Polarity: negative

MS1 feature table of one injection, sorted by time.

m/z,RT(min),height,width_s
132.903,17.71,4.3e1,6
615.433,17.71,2.7e1,4
507.349,17.71,1.9e1,6
1017.748,17.71,1.5e1,4
234.823,17.72,5.3e1,4
846.614,17.72,3.7e1,7
735.518,17.72,2.7e1,7
815.591,17.72,2.4e1,8
989.658,17.72,2.2e1,4
172.832,17.72,2.0e1,8
160.843,17.72,6.7e1,11
655.499,17.72,6.4e1,8
900.672,17.72,5.1e1,6
671.515,17.72,4.9e1,5
1080.792,17.72,3.8e1,5
951.685,17.72,3.0e1,3
767.612,17.72,2.9e1,6
975.677,17.72,2.4e1,2
480.346,17.72,2.3e1,4
925.230,17.72,2.2e1,5
1017.728,17.72,2.2e1,8
795.599,17.73,5.4e1,10
797.608,17.73,4.2e1,4
937.684,17.73,3.9e1,6
787.566,17.73,3.8e1,7
959.685,17.73,3.4e1,3
1008.726,17.73,3.3e1,5
1009.748,17.73,3.3e1,4
884.660,17.73,2.9e1,3
965.674,17.73,2.6e1,6
1106.828,17.73,2.1e1,7
679.519,17.73,2.0e1,4
681.507,17.74,5.3e1,7
437.345,17.74,4.2e1,4
799.584,17.74,3.8e1,6
137.892,17.74,3.7e1,12
955.697,17.74,2.9e1,5
935.660,17.74,2.6e1,8
1001.735,17.74,2.1e1,4
627.450,17.75,5.2e1,10
1019.741,17.75,5.1e1,6
914.671,17.75,4.4e1,4
872.655,17.75,4.4e1,6
1135.839,17.75,3.0e1,3
920.679,17.75,2.6e1,10
906.664,17.75,2.3e1,3
757.553,17.75,2.2e1,2
168.835,17.75,2.0e1,6
844.623,17.75,1.8e1,4
943.703,17.76,5.8e1,9
466.337,17.76,5.3e1,8
859.604,17.76,4.0e1,4
1037.743,17.76,3.4e1,5
769.603,17.76,2.3e1,3
293.181,17.76,2.1e1,4
218.829,17.76,1.8e1,3
943.684,17.77,6.5e1,8
199.853,17.77,5.1e1,5
1007.732,17.77,4.8e1,3
934.681,17.77,2.7e1,5
879.677,17.77,2.0e1,4
831.594,17.77,5.0e1,4
775.571,17.77,3.7e1,4
1023.752,17.77,2.8e1,13
236.817,17.77,2.7e1,5
745.610,17.77,1.7e1,5
1099.746,17.78,3.5e1,8
114.934,17.78,1.7e1,3
898.662,17.79,4.0e1,6
103.913,17.82,6.9e1,2
147.906,17.82,6.6e1,3
157.930,17.82,5.6e1,2
312.737,17.83,6.8e1,4
163.844,17.85,6.2e1,10
386.663,17.85,3.5e1,4
271.735,17.86,6.0e1,4
277.769,17.90,7.1e1,4
242.797,17.90,3.3e1,8
396.688,17.91,2.3e1,5
122.889,17.91,2.3e1,4
130.874,17.91,1.7e1,4
205.841,17.91,1.7e1,4
287.799,17.92,7.0e1,7
112.987,17.92,2.8e1,3
181.842,17.92,2.5e1,5
289.794,17.93,4.1e1,5
410.748,17.93,3.1e1,6
128.878,17.94,6.7e1,10
134.875,17.94,6.2e1,7
252.829,17.94,4.3e1,7
414.753,17.94,3.8e1,7
369.754,17.94,2.1e1,10
737.505,17.94,1.0e1,5
253.835,17.94,6.4e1,10
207.834,17.94,5.8e1,3
178.864,17.94,3.7e1,5
140.871,17.94,2.4e1,3
170.874,17.95,3.9e1,3
180.861,17.95,3.5e1,6
135.901,17.95,3.4e1,10
186.875,17.95,2.0e1,8
786.529,17.95,1.9e1,5
136.908,17.96,6.7e1,13
138.872,17.96,5.0e1,7
525.691,17.96,3.2e1,2
623.634,17.96,1.6e1,3
790.545,17.96,1.5e1,5
576.666,17.97,2.4e1,7
129.882,17.97,2.4e1,4
650.616,17.97,2.1e1,4
101.941,17.97,1.5e1,10
533.701,17.98,3.5e1,8
379.784,17.98,3.0e1,4
771.565,17.98,1.6e1,3
132.866,17.98,1.5e1,9
303.860,17.98,1.1e1,4
625.636,17.99,1.6e1,4
433.726,17.99,1.3e1,9
262.857,17.99,7.1e1,15
570.693,17.99,4.9e1,5
560.679,17.99,3.8e1,4
352.851,17.99,3.5e1,8
845.512,17.99,1.7e1,5
424.776,18.00,2.9e1,5
103.918,18.00,2.8e1,11
443.749,18.00,2.8e1,3
138.907,18.00,2.6e1,7
492.704,18.00,2.2e1,8
318.793,18.00,2.1e1,3
825.524,18.00,1.5e1,5
174.873,18.01,4.7e1,7
188.894,18.01,1.7e1,6
145.929,18.02,3.8e1,14
687.637,18.02,2.4e1,3
190.874,18.02,1.6e1,4
762.556,18.02,1.3e1,4
774.559,18.02,1.1e1,3
218.864,18.03,6.1e1,12
453.781,18.03,4.3e1,14
364.794,18.03,3.6e1,9
170.872,18.03,2.8e1,5
482.675,18.03,2.2e1,3
422.772,18.03,1.8e1,4
376.792,18.03,1.4e1,8
950.400,18.03,7.1e0,5
541.704,18.04,3.8e1,6
658.640,18.04,2.6e1,4
669.607,18.04,2.4e1,4
630.610,18.04,1.5e1,5
724.576,18.04,1.4e1,4
562.678,18.05,2.6e1,5
609.675,18.05,1.8e1,8
172.871,18.05,3.1e1,5
117.933,18.05,1.8e1,5
183.012,18.05,1.6e1,4
615.694,18.06,3.1e1,4
420.784,18.07,3.5e1,9
451.712,18.07,2.3e1,5
638.626,18.07,2.2e1,5
574.704,18.07,1.6e1,4
335.786,18.07,1.6e1,5
274.864,18.07,1.5e1,5
490.720,18.07,1.4e1,4
667.599,18.07,1.2e1,4
102.908,18.07,1.0e1,3
197.801,18.07,9.1e0,5
174.877,18.08,4.5e1,10
435.721,18.08,2.7e1,5
655.636,18.08,1.4e1,4
554.712,18.09,1.5e1,4
308.857,18.09,1.3e1,4
138.903,18.09,1.1e1,4
415.743,18.09,9.1e0,3
726.593,18.10,1.5e1,5
130.888,18.10,1.6e1,4
115.918,18.10,8.6e0,6
496.718,18.11,2.1e1,4
162.935,18.11,1.1e1,10
661.605,18.11,1.0e1,5
615.706,18.12,2.5e1,5
100.951,18.12,1.3e1,6
294.830,18.12,1.2e1,4
539.710,18.12,1.2e1,4
436.721,18.12,1.0e1,6
186.884,18.12,8.6e0,5
414.751,18.13,2.1e1,6
183.017,18.13,1.6e1,8
625.647,18.13,1.5e1,6
537.694,18.13,1.4e1,6
290.798,18.13,1.3e1,4
115.922,18.13,9.1e0,5
134.864,18.14,1.1e1,5
743.564,18.15,7.1e0,5
756.604,18.15,6.1e0,3
424.776,18.16,2.6e1,4
453.765,18.16,1.9e1,3
572.679,18.16,1.8e1,3
420.780,18.16,1.8e1,3
609.628,18.16,1.3e1,4
480.719,18.16,1.2e1,4
761.591,18.16,9.1e0,4
137.009,18.18,7.0e1,50
101.940,18.18,1.0e1,9
319.799,18.18,7.1e0,5
554.712,18.19,1.1e1,3
726.582,18.19,1.0e1,3
207.823,18.19,9.1e0,3
334.789,18.20,2.4e1,4
126.875,18.20,7.1e0,4
152.891,18.21,2.4e1,5
136.911,18.21,1.7e1,6
146.888,18.21,1.0e1,4
101.943,18.22,1.0e1,4
515.683,18.22,1.0e1,4
262.858,18.23,3.9e1,6
512.725,18.23,7.9e0,5
152.895,18.24,2.8e1,5
480.702,18.24,9.1e0,3
469.771,18.25,1.2e1,4
128.932,18.25,8.1e0,9
138.911,18.25,7.1e0,6
103.922,18.26,1.3e1,7
305.868,18.26,9.1e0,4
132.866,18.26,9.1e0,6
408.790,18.27,1.7e1,3
116.928,18.27,1.4e1,5
160.897,18.27,1.0e1,4
376.799,18.27,8.9e0,4
173.873,18.28,4.9e1,3
114.946,18.29,9.6e0,4
486.699,18.29,8.0e0,4
557.680,18.29,6.1e0,3
130.884,18.30,7.1e0,8
307.859,18.31,4.3e1,8
611.688,18.31,8.1e0,6
453.792,18.32,1.6e1,9
469.783,18.33,1.1e1,9
492.706,18.34,7.1e0,4
180.903,18.35,1.3e1,5
609.646,18.35,1.0e1,4
263.866,18.36,4.1e1,3
206.977,18.36,1.0e1,3
162.889,18.38,8.1e0,4
146.938,18.40,3.9e1,14
218.867,18.40,2.5e1,8
290.788,18.40,7.1e0,3
262.856,18.41,2.7e1,6
172.875,18.41,9.1e0,4
162.988,18.41,8.1e0,5
307.856,18.43,2.8e1,8
453.768,18.43,9.1e0,4
605.664,18.43,6.1e0,5
190.926,18.48,3.3e1,9
162.890,18.49,1.5e1,5
134.864,18.49,1.1e1,5
136.864,18.49,7.1e0,3
129.890,18.49,6.8e0,3
146.892,18.51,7.6e0,6
218.865,18.52,1.6e1,4
103.917,18.53,1.4e1,5
352.846,18.54,1.7e1,4
118.988,18.54,7.6e0,4
174.875,18.56,1.6e1,6
134.988,18.56,1.1e1,10
363.791,18.56,8.1e0,2
173.871,18.57,2.9e1,5
453.788,18.58,8.1e0,4
159.888,18.58,8.1e0,4
134.867,18.59,9.3e0,3
136.867,18.60,8.1e0,3
145.931,18.60,1.1e1,5
132.870,18.60,7.1e0,4
570.705,18.60,7.1e0,4
183.013,18.61,1.7e1,15
307.857,18.61,1.5e1,7
162.981,18.61,1.2e1,3
164.893,18.63,7.6e0,3
263.874,18.65,1.5e1,5
134.983,18.65,7.1e0,3
194.905,18.65,7.1e0,3
206.973,18.65,1.5e1,10
150.917,18.66,1.0e1,4
146.894,18.66,8.7e0,4
190.878,18.67,8.1e0,4
156.900,18.67,7.1e0,4
146.935,18.68,3.5e1,6
263.867,18.68,1.8e1,10
152.897,18.69,1.6e1,7
129.882,18.69,6.8e0,8
173.871,18.70,2.3e1,4
103.919,18.70,1.3e1,11
322.824,18.70,7.1e0,4
352.840,18.70,8.1e0,3
146.938,18.71,2.7e1,5
145.928,18.73,1.1e1,7
173.867,18.74,1.9e1,5
160.895,18.75,1.1e1,9
190.926,18.77,3.1e1,20
148.902,18.77,6.1e0,2
116.928,18.78,1.6e1,10
160.891,18.79,1.1e1,4
100.931,18.79,6.8e0,4
262.868,18.80,1.6e1,4
134.987,18.80,1.1e1,8
218.864,18.81,1.3e1,4
146.937,18.83,2.3e1,17
160.887,18.83,8.1e0,4
134.865,18.84,9.6e0,12
102.947,18.88,3.2e1,4
145.930,18.88,8.9e0,5
116.926,18.92,1.5e1,5
263.870,18.93,1.4e1,4
103.921,18.94,8.1e0,3
162.981,18.94,8.1e0,6
156.890,18.95,9.1e0,3
134.865,18.96,8.3e0,3
322.832,18.96,7.1e0,5
352.846,18.97,1.6e1,4
160.894,18.97,8.2e0,6
146.893,18.98,7.1e0,7
262.861,19.02,1.2e1,5
102.949,19.03,3.5e1,18
173.866,19.04,1.6e1,4
152.895,19.04,8.1e0,4
116.927,19.06,1.7e1,4
263.872,19.06,1.4e1,3
162.892,19.06,1.3e1,4
103.919,19.07,1.4e1,3
218.866,19.08,1.4e1,7
129.878,19.08,7.1e0,4
137.010,19.09,5.5e1,7
118.987,19.09,8.1e0,4
352.856,19.10,1.2e1,3
469.788,19.12,1.1e1,6
160.889,19.12,1.1e1,8
162.982,19.13,1.3e1,9
134.866,19.13,8.1e0,3
115.919,19.13,8.1e0,3
183.018,19.14,1.6e1,5
145.928,19.19,1.0e1,8
134.986,19.20,7.1e0,5
128.926,19.22,8.1e0,4
116.926,19.23,1.5e1,3
103.917,19.23,1.2e1,3
118.992,19.23,9.5e0,3
158.888,19.23,7.1e0,5
307.852,19.25,9.2e0,4
115.914,19.26,7.1e0,6
134.869,19.28,8.4e0,3
183.015,19.29,2.0e1,28
162.892,19.31,1.9e1,4
103.921,19.31,1.5e1,3
152.897,19.35,1.2e1,4
146.941,19.36,1.4e1,6
174.870,19.37,7.1e0,4
116.927,19.39,2.1e1,12
162.891,19.40,1.1e1,5
178.975,19.40,1.1e1,2
217.860,19.42,8.1e0,5
